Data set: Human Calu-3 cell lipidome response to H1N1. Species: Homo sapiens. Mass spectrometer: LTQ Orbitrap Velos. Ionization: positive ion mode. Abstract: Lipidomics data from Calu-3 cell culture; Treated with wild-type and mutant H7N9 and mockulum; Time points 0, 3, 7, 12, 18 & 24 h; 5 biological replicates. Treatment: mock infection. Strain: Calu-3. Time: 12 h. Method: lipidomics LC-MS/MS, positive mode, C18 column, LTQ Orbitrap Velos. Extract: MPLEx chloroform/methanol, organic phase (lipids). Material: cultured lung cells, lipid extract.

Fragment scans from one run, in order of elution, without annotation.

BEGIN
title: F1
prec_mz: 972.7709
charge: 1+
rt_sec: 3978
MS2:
944.3444/999
953.9952/922
805.0392/700
872.8168/696
353.1504/673
954.9109/664
483.3970/597
286.1039/518
784.7050/475
630.8083/438
662.8124/411
717.7971/375
910.1862/373
439.7084/373
911.0548/364
912.0964/364
648.7042/358
494.4735/357
687.3804/350
371.1231/333
525.3608/330
815.0802/324
END

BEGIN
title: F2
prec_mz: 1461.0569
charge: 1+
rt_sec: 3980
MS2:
1442.7228/999
1376.3124/559
871.3506/536
1342.5603/497
1443.6277/488
657.6085/470
1396.9321/441
858.5105/376
1452.1704/331
1401.2765/314
1277.0667/305
1444.4271/291
535.2853/283
997.8567/280
1432.9983/271
831.6855/265
1359.2297/248
1179.0062/244
592.2083/242
1378.9873/225
878.8542/220
1010.8834/210
END

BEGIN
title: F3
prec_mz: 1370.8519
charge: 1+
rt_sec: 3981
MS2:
1354.1355/999
826.5359/596
883.5640/579
1321.1165/408
415.1538/357
1355.0604/306
810.4479/269
1284.9283/265
1037.8020/245
1337.7797/224
659.9409/206
1353.1705/198
1069.8203/180
1002.8928/176
863.5936/165
1008.0441/158
825.6373/141
864.7144/131
1144.9929/128
723.4520/125
1274.9423/122
743.7023/122
END

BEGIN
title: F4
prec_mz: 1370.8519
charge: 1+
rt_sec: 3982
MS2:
825.6268/999
1352.8246/738
1339.6198/468
1292.4432/458
1284.0187/442
1273.2500/356
1311.5331/354
1236.9971/314
1200.9669/281
1353.6206/249
474.4860/242
1002.6730/193
390.1130/188
547.3525/188
1090.8097/185
1293.7821/184
1355.1738/156
855.8163/153
1356.6036/149
949.7666/143
702.4904/143
493.3787/139
END

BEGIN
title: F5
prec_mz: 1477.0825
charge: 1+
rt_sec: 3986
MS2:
875.5168/999
876.5249/747
601.5619/373
877.5623/307
602.6509/292
873.6749/179
874.5776/131
878.6091/124
603.7149/111
899.5387/78
881.7922/76
900.5333/75
604.6074/72
856.5854/60
857.4778/53
1459.4172/47
600.5873/40
872.6572/36
1302.4889/29
901.8176/28
882.5978/25
855.6862/24
END

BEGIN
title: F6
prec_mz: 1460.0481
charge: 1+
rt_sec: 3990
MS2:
1442.5422/999
1398.9462/698
853.5760/611
871.5974/510
1401.1320/504
1441.7532/465
1325.6075/454
877.6172/438
1431.6381/381
589.3646/362
839.5693/297
1424.4296/294
885.5228/285
867.5731/274
1267.5068/273
861.1986/267
866.8647/264
1155.9945/262
1388.1516/254
601.7856/245
881.7114/237
825.4534/235
END

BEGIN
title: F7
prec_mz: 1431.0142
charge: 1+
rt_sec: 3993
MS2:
853.5933/999
852.6757/915
578.5863/462
854.5833/450
794.7931/392
1414.4287/387
1148.1263/277
855.3861/251
1413.1709/246
579.5593/243
1059.9988/241
580.5558/216
1264.3615/185
1184.5603/167
1293.0286/165
1371.9131/142
846.8093/137
814.8811/119
815.6445/112
900.3987/100
851.5551/93
729.3101/83
END

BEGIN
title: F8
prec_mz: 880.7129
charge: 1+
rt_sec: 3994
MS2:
184.0563/999
821.7054/465
837.6239/145
185.0206/117
820.8383/109
738.6672/96
697.9442/86
757.7860/73
597.5398/65
675.6943/58
752.9277/57
863.0688/55
825.8220/54
841.2906/54
784.7711/52
624.6052/46
514.3432/45
185.9848/44
834.4076/42
633.3772/41
798.5800/40
618.4329/38
END

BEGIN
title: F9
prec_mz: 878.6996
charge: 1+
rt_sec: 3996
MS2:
184.0237/999
819.6917/347
604.6183/209
835.8203/90
737.8308/43
592.5308/42
695.5858/41
603.6422/39
818.7864/38
184.8534/27
END

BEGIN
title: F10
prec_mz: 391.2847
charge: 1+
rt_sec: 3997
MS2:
373.3112/999
149.1177/820
279.2239/364
374.3422/191
195.1200/173
109.1082/172
297.2621/157
207.0031/122
356.2821/82
293.3275/81
201.0814/67
264.9876/55
291.2438/54
341.3631/43
289.1183/42
196.1341/38
END

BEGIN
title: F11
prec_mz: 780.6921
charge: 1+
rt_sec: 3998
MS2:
184.0730/999
146.9816/350
185.0772/245
186.0775/201
567.4763/77
755.5413/77
335.0970/76
416.7498/75
110.0485/75
508.9042/72
350.1219/72
426.9885/71
474.7308/69
565.2788/69
280.2516/65
748.0355/65
559.6913/64
253.8647/63
130.0204/54
END

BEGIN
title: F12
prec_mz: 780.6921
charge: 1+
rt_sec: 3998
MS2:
721.5853/999
392.1480/592
762.7697/480
763.8142/408
656.7817/370
737.5939/342
389.3304/205
722.6682/167
736.1992/167
597.5736/166
184.0266/160
639.7609/133
748.4698/120
682.6892/109
482.3694/107
657.5270/95
472.2715/88
420.2802/81
700.3701/76
555.6696/75
524.7676/75
647.3064/75
END

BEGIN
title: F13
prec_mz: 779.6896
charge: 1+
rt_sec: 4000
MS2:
184.0731/999
185.0768/375
186.0770/215
655.6310/79
202.9215/71
457.8004/68
521.1442/64
646.3555/64
205.9661/62
399.2497/61
387.8485/60
134.8870/57
212.9275/57
473.8531/55
415.4936/53
END

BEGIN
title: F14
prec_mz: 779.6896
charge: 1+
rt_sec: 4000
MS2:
681.6436/999
719.4321/698
184.1865/687
433.3884/514
185.1126/434
762.1583/348
745.4784/332
326.2999/325
449.7876/320
716.8473/302
743.8768/299
752.5596/249
720.3878/237
655.7231/177
736.9464/175
647.6650/162
571.3768/161
691.5699/120
749.3059/112
525.5638/71
END

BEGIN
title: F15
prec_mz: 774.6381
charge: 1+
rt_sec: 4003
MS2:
184.0602/999
510.5418/86
731.8890/55
686.7882/40
304.3377/33
651.6772/30
322.2070/27
185.1341/27
590.6899/24
718.5305/24
493.5973/22
313.2051/21
END

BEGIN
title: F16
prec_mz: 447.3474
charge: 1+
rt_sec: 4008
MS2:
289.2451/999
141.1551/672
307.2823/265
287.8262/56
429.3211/45
149.0640/26
END

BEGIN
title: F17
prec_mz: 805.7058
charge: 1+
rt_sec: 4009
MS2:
184.0730/999
186.0777/330
185.0769/323
187.0809/72
124.9991/36
577.5015/34
623.5046/33
307.2094/30
559.4003/30
510.1900/30
335.9010/30
412.3160/28
743.4222/28
518.7350/26
152.9951/25
629.9075/25
411.1270/25
217.7888/24
END

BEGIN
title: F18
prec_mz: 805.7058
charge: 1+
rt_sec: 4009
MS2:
747.4485/999
763.7643/596
748.6764/578
184.0463/442
619.6034/241
550.6786/225
764.4740/217
779.0143/213
789.3851/206
493.0741/205
682.6605/200
549.5984/173
537.5306/159
634.8056/157
665.5729/155
662.6907/153
695.3129/153
711.1532/148
732.9414/147
762.5165/143
730.7686/137
679.5104/126
END

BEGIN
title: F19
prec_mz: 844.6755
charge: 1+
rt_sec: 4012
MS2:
184.0810/999
785.6714/901
661.6449/249
817.3779/173
502.7866/160
593.4030/153
369.1780/137
549.2690/133
589.5385/130
833.3921/126
720.7129/112
691.9950/112
788.2209/112
834.7911/111
563.5381/108
464.2759/108
543.5638/87
645.6565/84
827.4452/78
606.5262/70
711.0217/70
782.7074/61
END

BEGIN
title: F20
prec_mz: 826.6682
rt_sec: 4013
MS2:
767.6184/999
184.0265/282
766.6666/102
488.3646/90
769.0586/71
808.8356/43
619.8236/41
768.3917/39
643.6592/34
459.4832/33
799.3375/31
586.7010/29
614.6583/28
695.9009/26
542.2657/25
561.6868/24
728.8492/24
487.1902/24
807.3011/23
725.7764/22
END

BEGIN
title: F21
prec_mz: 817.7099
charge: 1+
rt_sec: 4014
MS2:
183.9921/999
799.8383/229
693.6212/144
676.7358/125
671.7618/124
185.0835/115
800.6885/78
505.3323/58
758.8892/56
801.8759/48
589.6168/47
477.4228/47
394.4205/35
565.2062/33
757.2405/33
634.4255/26
632.9145/24
694.7965/24
645.5702/24
185.9986/24
235.2277/23
533.5466/22
END

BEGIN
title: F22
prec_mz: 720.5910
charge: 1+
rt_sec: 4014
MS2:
183.9697/999
702.3458/60
184.7857/33
594.5028/28
593.5905/22
END

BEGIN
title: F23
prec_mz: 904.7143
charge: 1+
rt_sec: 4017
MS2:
183.9966/999
845.6963/558
844.6637/286
886.7334/171
846.8815/144
721.6466/143
763.7699/142
887.3358/116
621.2654/101
781.7844/91
464.4453/86
645.8137/77
521.4355/77
885.9865/67
619.8953/66
601.5049/62
590.7567/51
617.6617/47
566.1521/45
806.7058/44
592.6447/44
715.7306/42
END

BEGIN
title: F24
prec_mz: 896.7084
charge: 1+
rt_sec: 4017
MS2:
184.0581/999
613.3373/763
877.8995/663
879.1042/593
837.6460/524
571.4004/429
492.3865/374
864.5955/366
639.5360/362
573.4686/357
640.5705/351
690.1992/286
836.6493/278
729.6927/265
591.6367/261
614.4673/259
464.4942/233
625.6988/232
615.4866/228
572.5132/216
809.7592/211
207.8712/199
END

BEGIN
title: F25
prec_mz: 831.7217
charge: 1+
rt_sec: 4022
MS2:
691.7697/999
184.0373/466
690.7837/147
647.7477/101
815.6763/92
814.7495/55
355.2121/40
709.7736/29
185.0387/28
576.0967/26
474.4568/25
186.0658/25
547.0814/25
576.7407/25
504.0836/22
356.2716/21
773.0564/20
END

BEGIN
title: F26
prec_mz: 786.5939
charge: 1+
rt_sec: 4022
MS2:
786.6036/999
184.1428/423
768.8553/153
727.4161/131
503.4266/121
502.4183/113
636.8850/108
265.3303/93
533.4313/85
395.4427/77
645.4662/64
428.1457/62
504.5342/60
392.3246/60
742.8147/57
631.8124/55
522.4644/55
728.6451/53
579.9984/50
266.3035/46
698.4241/45
222.1566/44
END

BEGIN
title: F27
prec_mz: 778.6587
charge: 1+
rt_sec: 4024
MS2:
183.9827/999
654.7538/557
185.0912/329
760.7124/213
761.7046/187
743.7748/149
186.0449/110
392.3516/105
680.6610/74
522.6427/65
655.8213/55
507.6537/53
509.7059/51
762.8367/48
390.3906/44
669.2755/42
494.3400/41
465.5219/39
495.6858/38
719.4467/34
567.5588/33
561.7577/33
END

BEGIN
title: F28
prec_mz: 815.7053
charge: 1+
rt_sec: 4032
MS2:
184.1285/999
671.6798/136
799.6459/129
579.5315/91
185.0880/85
391.3409/78
756.9849/76
504.1443/69
757.6483/68
634.5389/64
798.4712/54
575.5248/53
545.4738/52
574.6461/50
788.9814/47
285.2784/45
339.3607/44
705.0997/44
564.4799/42
694.6350/40
781.0006/39
261.1880/36
END

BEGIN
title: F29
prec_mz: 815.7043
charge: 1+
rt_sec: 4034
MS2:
184.0776/999
797.8462/357
477.4006/102
392.3796/66
798.6982/66
185.1001/65
476.5622/50
717.5577/47
489.5091/34
696.5195/28
606.7781/27
691.7019/27
724.1193/24
597.5667/24
393.3049/22
632.7498/22
549.6094/22
END

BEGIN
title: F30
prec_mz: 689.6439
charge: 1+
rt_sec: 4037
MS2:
377.3739/999
433.4740/440
359.3938/163
265.2260/160
615.6935/158
671.7781/132
349.3193/122
239.1499/107
405.3773/83
321.3952/72
351.4186/49
350.3743/47
END

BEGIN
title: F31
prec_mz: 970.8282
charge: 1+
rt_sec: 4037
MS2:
970.8358/999
952.0836/261
953.0842/177
911.0337/98
588.5322/77
881.9487/70
714.3894/66
912.7361/58
824.8646/51
886.8638/48
911.8660/46
934.8738/45
488.2475/44
689.8389/44
673.5072/42
644.3167/42
831.6090/41
910.3057/39
962.0410/39
837.4528/38
788.7302/37
908.9733/36
END

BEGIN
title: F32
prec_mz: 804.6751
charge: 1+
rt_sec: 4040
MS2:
183.9901/999
185.1335/260
186.0978/158
786.4915/52
537.6418/40
760.7832/35
573.5964/30
670.3461/22
749.6819/22
744.7163/22
617.5867/21
711.8574/20
706.5012/20
END

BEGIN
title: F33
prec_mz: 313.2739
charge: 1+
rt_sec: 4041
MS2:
239.1792/999
257.2557/731
109.0979/199
95.0902/165
123.1498/140
83.0499/121
221.2506/94
97.0479/76
151.1868/72
137.1700/71
165.2097/66
295.2895/56
111.1298/45
139.0007/27
END

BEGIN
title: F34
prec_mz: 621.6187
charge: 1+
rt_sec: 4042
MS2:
365.4071/999
309.3326/793
347.3844/561
225.2597/403
211.2213/294
239.2953/254
381.4469/252
155.1389/243
297.2983/239
353.3891/204
169.2101/198
604.5364/175
603.7738/137
127.1444/128
183.1871/126
113.0970/119
565.4213/110
179.2107/84
137.1236/83
580.0189/71
141.0725/68
263.2630/67
END

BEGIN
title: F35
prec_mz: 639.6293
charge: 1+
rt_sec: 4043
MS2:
621.6354/999
622.4311/788
311.1804/572
284.3221/407
583.4671/371
582.6614/321
575.4540/184
623.5446/171
598.3970/155
580.4694/140
576.5941/132
197.0398/125
560.3697/122
312.3513/114
192.9968/113
283.2876/109
433.3608/109
362.3427/96
577.4104/91
456.2773/89
449.3645/88
490.2579/86
END

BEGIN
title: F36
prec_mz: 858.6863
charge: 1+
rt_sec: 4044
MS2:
717.7300/999
184.0080/327
840.7108/77
815.7478/76
602.6946/41
575.9303/36
603.8267/34
799.7512/29
771.2604/29
585.5624/29
800.8279/29
673.8945/28
184.9862/25
482.3611/24
819.9585/23
799.0261/22
END

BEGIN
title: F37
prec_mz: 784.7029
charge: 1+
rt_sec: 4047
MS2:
502.5055/999
501.5030/670
612.5911/583
530.6069/514
504.5332/383
626.6508/336
503.6917/328
640.5675/295
625.6954/230
516.3597/228
479.5540/215
629.7985/190
590.7018/181
184.0675/169
310.2313/168
768.7386/151
534.7692/140
765.2601/140
547.5203/130
557.6102/123
767.3934/109
451.2624/107
END

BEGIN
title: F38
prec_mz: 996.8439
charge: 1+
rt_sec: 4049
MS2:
537.5376/999
555.5585/522
979.0527/411
313.3080/410
425.3387/217
658.5624/191
369.0814/186
563.5889/184
961.9320/182
978.1508/163
553.5519/132
535.5688/120
961.2708/104
938.8822/92
937.8547/90
936.7153/86
339.3937/86
737.6144/86
221.1443/73
935.9346/70
370.1691/69
311.2310/64
END

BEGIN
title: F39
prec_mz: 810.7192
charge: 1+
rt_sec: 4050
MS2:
184.0731/999
146.9817/279
207.9967/116
751.5728/85
627.5306/70
264.2686/49
605.5386/37
106.9521/37
532.5158/34
248.9352/34
400.0500/34
605.5953/31
256.8427/31
134.1719/30
115.1082/30
298.7311/29
194.9477/29
266.0499/28
END

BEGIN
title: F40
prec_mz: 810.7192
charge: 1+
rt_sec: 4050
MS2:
751.5812/999
767.6467/291
630.6885/143
541.4260/118
647.5904/95
792.8639/90
542.6863/87
610.6477/83
529.5283/76
568.9498/68
798.8010/63
609.9890/62
722.6962/59
628.8125/58
626.5977/57
714.6552/57
627.8696/52
752.7529/33
555.7924/29
415.4596/27
293.0154/22
END

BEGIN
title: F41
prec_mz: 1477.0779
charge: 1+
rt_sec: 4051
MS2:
875.6222/999
876.6000/766
602.6373/267
601.6187/257
877.6483/147
873.6459/141
874.5623/132
902.6405/88
878.5238/83
899.5370/69
1459.2655/67
900.5396/67
603.6337/65
901.5131/59
855.6833/56
849.6292/53
857.4944/51
1441.2653/48
599.4369/43
1407.0015/40
858.6166/39
1458.2756/38
END

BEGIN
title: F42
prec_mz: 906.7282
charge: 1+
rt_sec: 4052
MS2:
847.8201/999
723.7560/468
184.0790/427
888.3987/266
309.2822/251
846.7302/248
678.9470/193
650.6156/151
619.7617/149
876.8091/138
809.4673/129
677.8251/121
804.7939/121
865.0065/118
654.5967/118
827.1257/104
871.9642/101
624.9870/98
649.0468/95
649.9785/92
647.4222/89
727.0419/88
END

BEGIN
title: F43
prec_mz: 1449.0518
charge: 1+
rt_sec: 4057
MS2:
876.6013/999
848.5800/977
873.5535/719
1431.6882/458
1430.2220/438
871.6317/418
849.5244/389
875.5892/383
1178.6831/367
828.7194/328
847.5378/298
872.7505/280
874.5778/265
1388.9210/255
1439.6013/229
575.6489/216
1026.0518/215
900.7325/215
855.6650/208
881.6251/202
733.2845/193
1430.8492/191
END

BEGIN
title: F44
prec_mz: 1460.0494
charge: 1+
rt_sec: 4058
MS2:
1442.5321/999
1441.5601/897
883.6055/751
853.7223/660
575.5184/539
852.6890/531
601.6251/463
1323.0278/442
1373.5619/384
881.6066/378
770.6016/349
855.7283/331
1424.3990/330
897.4769/316
1202.7281/308
854.5840/300
1195.6165/289
1401.7135/272
882.6240/270
869.5316/267
980.6959/239
908.0305/234
END

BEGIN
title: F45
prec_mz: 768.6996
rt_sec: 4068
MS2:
184.0730/999
709.5161/270
579.5238/252
468.4126/237
469.4155/221
494.4280/189
495.4324/185
551.4918/158
523.4608/136
522.4577/119
578.5237/117
467.4109/97
563.5432/89
146.9817/84
497.4500/58
550.4912/56
493.4286/52
496.4464/46
585.5174/46
577.5245/35
335.2522/33
199.8533/33
END

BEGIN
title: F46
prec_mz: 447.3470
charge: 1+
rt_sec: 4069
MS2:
141.0972/999
289.1429/792
307.2122/462
429.5193/191
389.3128/144
431.1853/143
369.3577/137
406.2022/129
385.2287/90
288.0093/88
431.7964/80
345.3469/72
415.3228/68
419.1931/61
411.1848/49
412.3478/36
387.0424/36
244.9844/27
401.4270/26
299.3708/21
END

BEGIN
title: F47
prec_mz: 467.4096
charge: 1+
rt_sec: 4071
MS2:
239.1744/999
155.0887/870
211.2008/258
183.0928/187
109.0518/179
137.1396/135
123.1082/124
221.1246/90
151.1225/79
165.0584/53
125.0762/44
END

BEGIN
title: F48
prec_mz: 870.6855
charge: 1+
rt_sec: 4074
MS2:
184.0165/999
853.9268/414
551.6631/250
523.4982/105
810.5989/81
853.1506/78
811.7172/78
573.5929/75
425.5176/53
835.5248/50
575.5986/50
852.3326/48
464.4863/45
490.5833/42
812.8978/41
547.7666/34
563.7384/32
574.6322/32
549.5385/28
522.5209/27
669.7175/25
577.6890/23
END

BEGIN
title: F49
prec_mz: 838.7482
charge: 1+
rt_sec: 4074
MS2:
184.0731/999
655.6196/815
779.6035/480
146.9818/454
773.5399/241
633.6229/145
207.9979/96
761.5035/85
654.6117/75
156.1387/49
164.0088/43
641.9486/34
213.7586/30
574.7373/30
120.9665/30
601.5621/29
308.0470/29
233.2384/29
264.9833/28
231.0724/28
143.8658/28
296.0195/27
END

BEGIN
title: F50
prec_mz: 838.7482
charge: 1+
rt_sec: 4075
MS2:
779.5208/999
820.7363/387
780.6671/251
563.6177/203
655.5894/139
752.6332/101
423.3867/97
796.6019/92
714.7218/81
595.4578/76
753.3969/74
825.4735/73
821.6483/70
664.7128/62
716.3457/61
815.3384/59
471.3634/56
657.9179/54
719.8083/52
363.2872/51
452.2922/51
795.6254/51
END

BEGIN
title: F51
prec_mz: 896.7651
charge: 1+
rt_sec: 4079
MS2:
879.8037/999
184.0726/560
837.7903/260
599.5498/217
492.4402/208
598.5465/145
464.5413/133
597.5461/131
878.0934/121
601.6702/112
809.7446/109
836.5726/108
591.6809/108
798.7057/98
878.8687/92
794.8171/71
600.5351/68
614.3331/67
625.7077/62
491.4518/60
737.6196/60
304.9955/60
END

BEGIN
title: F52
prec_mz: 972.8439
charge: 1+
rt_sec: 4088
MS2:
537.6179/999
954.8933/919
912.7469/631
690.4938/465
555.5811/448
914.7963/373
800.1664/294
913.8734/273
691.6011/268
716.6774/236
401.2897/223
955.9005/222
849.6598/207
954.0503/204
929.5472/194
520.5493/193
673.6284/183
940.7397/170
717.4337/166
715.5410/166
653.6990/153
462.2227/152
END

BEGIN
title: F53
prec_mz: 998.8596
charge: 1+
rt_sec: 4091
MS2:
537.5317/999
555.5248/550
427.3613/232
313.3250/228
563.6712/170
980.9429/152
739.6641/129
980.1569/106
963.8206/104
937.9633/55
581.6877/52
741.6455/50
935.8700/48
982.0198/47
938.6779/33
716.7212/31
535.4517/31
538.2836/31
401.3972/30
798.6440/30
825.1884/27
868.0052/27
END

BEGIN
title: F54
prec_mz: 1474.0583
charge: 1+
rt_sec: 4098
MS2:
873.5627/999
874.8191/610
1457.2035/584
876.8831/513
875.9882/391
899.6058/325
853.4507/287
854.5649/269
1456.1931/267
881.5063/248
900.7791/200
872.5276/191
1459.5439/156
602.7246/151
1249.0559/149
599.6155/145
833.7764/131
1383.3911/130
855.3055/115
1373.3156/115
1021.6934/110
1440.2498/110
END

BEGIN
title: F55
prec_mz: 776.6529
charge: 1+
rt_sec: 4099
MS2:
184.1065/999
604.6475/457
748.5254/371
520.5884/228
625.1215/216
354.3625/212
503.5387/196
632.8588/180
468.2948/176
728.6387/164
578.7501/126
510.5023/123
719.1075/116
552.6598/113
519.5709/105
607.8107/104
478.4009/99
758.6982/97
605.2960/89
615.7105/77
763.1500/77
496.4576/71
END

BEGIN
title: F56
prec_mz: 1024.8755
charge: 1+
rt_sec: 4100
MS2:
563.6335/999
581.5948/577
1006.1605/338
989.9060/231
313.3267/219
339.2867/206
427.3680/148
1007.0409/143
964.8701/115
965.6969/113
1007.9530/112
448.1059/104
577.6808/80
388.0066/74
796.6587/59
963.9288/55
390.0335/51
993.4871/49
769.9700/45
766.5410/44
743.6058/44
1008.7930/43
END

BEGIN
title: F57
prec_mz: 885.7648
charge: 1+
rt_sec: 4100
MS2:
184.0730/999
185.0767/121
124.9996/25
END

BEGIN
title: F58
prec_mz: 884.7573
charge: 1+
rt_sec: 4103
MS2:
824.7350/999
866.8104/672
866.1790/519
701.5714/512
825.9618/498
878.3702/491
828.7295/419
855.7052/402
846.0254/392
602.6243/372
321.3138/368
867.4324/313
675.7714/300
735.0419/295
613.4698/295
630.4927/245
709.8317/242
599.6807/233
552.6805/215
699.1016/210
603.8812/208
842.2186/183
END

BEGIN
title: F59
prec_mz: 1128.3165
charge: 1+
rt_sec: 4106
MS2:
1112.0969/999
1069.8906/944
1111.1794/846
911.5242/496
588.6019/461
1120.4878/438
806.7388/383
874.3734/361
1069.1727/333
429.2415/316
356.0872/304
492.5394/288
653.3671/236
1104.0502/227
1112.8981/220
935.0599/206
791.2844/191
794.7877/185
899.7917/152
507.7710/150
636.5963/147
415.0981/138
END

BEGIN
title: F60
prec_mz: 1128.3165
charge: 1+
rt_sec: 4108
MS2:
429.0452/999
355.0555/818
1068.8104/736
341.0100/360
503.0811/280
280.9989/214
1111.0902/212
1110.0626/157
1053.7506/111
266.9814/99
577.2027/81
1067.9731/70
414.9630/64
1095.3872/64
369.1190/57
327.0299/54
885.7952/34
1084.8070/33
455.8817/31
264.9807/30
325.0634/28
651.0801/26
END

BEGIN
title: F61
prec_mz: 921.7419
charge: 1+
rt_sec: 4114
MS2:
905.8379/999
576.5746/203
602.5177/192
577.5276/176
601.5574/146
575.5734/125
600.6641/123
862.7426/119
625.5870/112
623.5097/110
622.2209/105
599.5850/89
887.8461/87
904.7681/80
863.7897/78
651.6235/73
603.6215/67
624.6631/61
639.6574/41
574.6119/41
339.2892/38
837.7134/37
END

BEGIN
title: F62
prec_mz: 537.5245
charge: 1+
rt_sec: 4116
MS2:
225.1797/999
291.2784/696
519.7763/648
520.4763/617
299.7651/559
197.0433/505
481.1924/489
123.1582/412
203.1914/358
139.1425/354
335.2608/336
285.3367/305
161.0164/295
533.2914/269
375.0999/257
99.0951/244
457.2639/244
266.2461/205
501.5135/156
453.8426/124
169.2019/86
END

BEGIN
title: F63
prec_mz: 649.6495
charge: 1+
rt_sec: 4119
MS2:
393.4608/999
337.3616/535
239.2963/439
297.2671/431
225.2652/370
253.2785/296
169.1967/288
211.1901/273
197.0589/210
155.1138/202
183.1973/191
141.1059/163
631.6757/153
127.1717/75
137.1621/57
151.1550/57
291.3463/51
309.2666/49
630.6855/48
593.4702/43
409.7401/42
591.4478/41
END
